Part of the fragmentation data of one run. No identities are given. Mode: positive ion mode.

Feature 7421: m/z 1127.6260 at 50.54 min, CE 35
mz	736.482	877.760	1001.842	1054.867	1058.786	1071.235	1086.434	1090.898	1108.644	1109.622	1110.601
Int.	16	7	25	22	27	19	20	100	43	72	16

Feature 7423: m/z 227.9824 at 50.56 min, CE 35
mz	186.943	209.189	210.083
Int.	100	5	8

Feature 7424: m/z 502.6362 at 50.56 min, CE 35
mz	285.242	342.309	355.379	359.227	366.713	409.425	416.751	420.421	428.336	455.657	459.029	461.028	466.215	475.390	477.110	484.587	485.465	493.886
Int.	9	12	10	9	12	9	11	9	13	26	11	14	11	16	15	100	65	20

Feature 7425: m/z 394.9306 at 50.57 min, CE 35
mz	145.075	157.994	158.913	174.960	187.128	199.246	235.190	282.268	283.323	323.184	324.267	337.323	348.824	350.413	351.170	359.265	376.312	377.432
Int.	7	9	5	7	7	5	8	6	7	7	5	11	8	11	5	9	52	100

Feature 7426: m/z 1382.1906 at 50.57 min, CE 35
mz	1321.412	1335.724
Int.	100	46

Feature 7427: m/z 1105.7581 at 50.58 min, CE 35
mz	894.560	1059.096	1080.449	1087.511	1088.183	1092.430	1099.242
Int.	14	80	90	38	33	100	53

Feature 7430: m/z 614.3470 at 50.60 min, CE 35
mz	288.222	313.142	359.168	444.179	459.151	555.631	567.638	568.418	571.042	572.975	578.258	586.999	593.532	595.808	596.619	597.482	604.487	612.002
Int.	30	22	17	14	13	13	32	37	14	20	61	15	47	57	100	72	44	20

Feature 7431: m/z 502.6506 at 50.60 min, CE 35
mz	195.185	281.143	406.921	428.513	430.495	440.693	456.018	459.136	460.520	461.215	467.932	472.319	474.998	482.324	484.320	485.266	487.215	498.737
Int.	10	5	5	9	9	6	18	12	6	25	10	7	7	10	10	100	5	7

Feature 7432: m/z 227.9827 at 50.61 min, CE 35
mz	186.970	209.261	210.185
Int.	100	4	6

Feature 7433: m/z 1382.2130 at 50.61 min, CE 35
mz	1243.361	1364.604
Int.	100	85

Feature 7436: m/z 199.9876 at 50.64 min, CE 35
mz	158.899	182.085
Int.	100	3

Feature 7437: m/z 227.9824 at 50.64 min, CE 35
mz	186.862	200.157	210.120
Int.	100	4	24

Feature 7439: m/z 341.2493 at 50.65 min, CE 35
mz	283.191	297.226	298.294	305.076	312.337	323.271
Int.	4	4	4	4	20	100

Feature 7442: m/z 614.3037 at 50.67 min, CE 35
mz	177.180	281.230	309.294	314.255	374.890	425.519	480.953	499.203	509.385	521.020	556.712	567.862	572.522	578.213	595.513	596.444	597.442	604.878
Int.	8	9	8	11	10	6	12	13	24	16	36	10	13	10	90	100	42	11

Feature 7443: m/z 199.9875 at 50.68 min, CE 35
mz	158.882
Int.	100

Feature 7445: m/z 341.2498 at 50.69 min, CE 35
mz	115.960	283.229	298.359	299.874	305.233	313.348	322.329	323.282	324.288
Int.	4	3	3	7	5	4	6	100	5

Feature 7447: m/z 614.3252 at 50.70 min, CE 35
mz	243.122	270.944	301.055	310.297	397.239	427.453	501.421	509.220	516.514	536.067	552.426	561.021	568.800	569.465	570.804	593.588	596.060	597.077
Int.	16	13	14	12	13	41	11	11	13	11	17	18	18	17	15	38	100	83

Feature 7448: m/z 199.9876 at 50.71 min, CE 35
mz	157.999	158.884
Int.	3	100

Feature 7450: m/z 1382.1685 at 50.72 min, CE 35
mz	1382.204
Int.	100

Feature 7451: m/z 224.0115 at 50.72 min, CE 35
mz	152.123	153.040	182.911	200.856	206.156	207.095	208.027
Int.	6	14	100	8	8	17	13

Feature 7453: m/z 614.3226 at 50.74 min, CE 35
mz	220.815	426.670	455.732	457.347	479.309	521.417	525.408	545.237	552.229	557.190	567.047	568.132	569.212	571.605	583.061	596.180	597.297	604.576
Int.	13	10	15	15	9	24	12	22	18	11	10	11	37	9	18	100	44	10

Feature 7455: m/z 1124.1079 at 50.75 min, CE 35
mz	792.359	793.402	879.106	891.244	894.192	992.210	993.257	1061.398	1078.073	1085.762
Int.	7	8	27	100	30	30	13	19	15	4

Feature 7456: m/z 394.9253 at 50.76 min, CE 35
mz	121.142	199.148	241.177	255.167	281.290	283.311	313.346	320.212	330.188	338.651	348.180	349.118	351.982	353.292	358.684	359.361	376.308	377.306
Int.	8	12	7	10	8	8	9	7	8	9	11	13	17	11	9	7	40	100

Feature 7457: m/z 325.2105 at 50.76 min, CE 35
mz	212.206	213.141	268.182	269.170	307.329
Int.	3	4	100	84	9

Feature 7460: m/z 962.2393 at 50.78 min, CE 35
mz	631.448	814.146	837.207	881.813	917.754	918.597	927.110	943.985	955.401
Int.	17	51	35	34	100	17	25	98	38

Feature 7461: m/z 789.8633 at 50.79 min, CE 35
mz	297.135	309.069	349.239	407.257	463.193	589.156	654.051	725.732	743.452	744.100	746.653	748.615	751.358	753.829	764.571	769.473	771.029	772.310
Int.	6	38	13	5	23	24	15	28	29	12	6	10	26	7	9	25	12	100

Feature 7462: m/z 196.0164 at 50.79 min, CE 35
mz	110.065	123.877	135.069	138.099	139.097	151.116	152.018	154.882	165.011	168.103	177.029	178.198	184.235
Int.	3	5	4	100	13	6	8	97	4	4	18	10	6

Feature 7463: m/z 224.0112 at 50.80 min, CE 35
mz	145.059	152.040	152.996	153.979	177.219	180.100	181.212	182.935	196.156	200.880	205.057	207.151	208.085	210.197
Int.	4	7	21	4	4	4	3	100	4	5	13	29	10	5

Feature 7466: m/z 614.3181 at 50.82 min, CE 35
mz	199.109	242.859	272.224	422.229	476.658	479.116	490.430	500.124	508.227	533.970	543.727	557.693	568.451	569.341	595.085	596.161	597.360	602.180
Int.	6	5	5	5	5	6	6	7	6	10	7	11	13	8	5	100	29	6

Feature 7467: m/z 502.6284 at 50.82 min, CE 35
mz	259.992	303.319	307.267	336.040	344.031	387.081	396.105	401.158	405.353	438.480	446.146	452.900	456.554	461.025	472.055	484.426	485.386	493.165
Int.	5	6	5	5	31	5	5	12	7	15	6	5	41	8	7	100	69	13

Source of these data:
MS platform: LTQ-FT (Thermo Fisher Scientific)
Sample: blank or medium control
Dataset: LC-MS analysis of parsley
Repository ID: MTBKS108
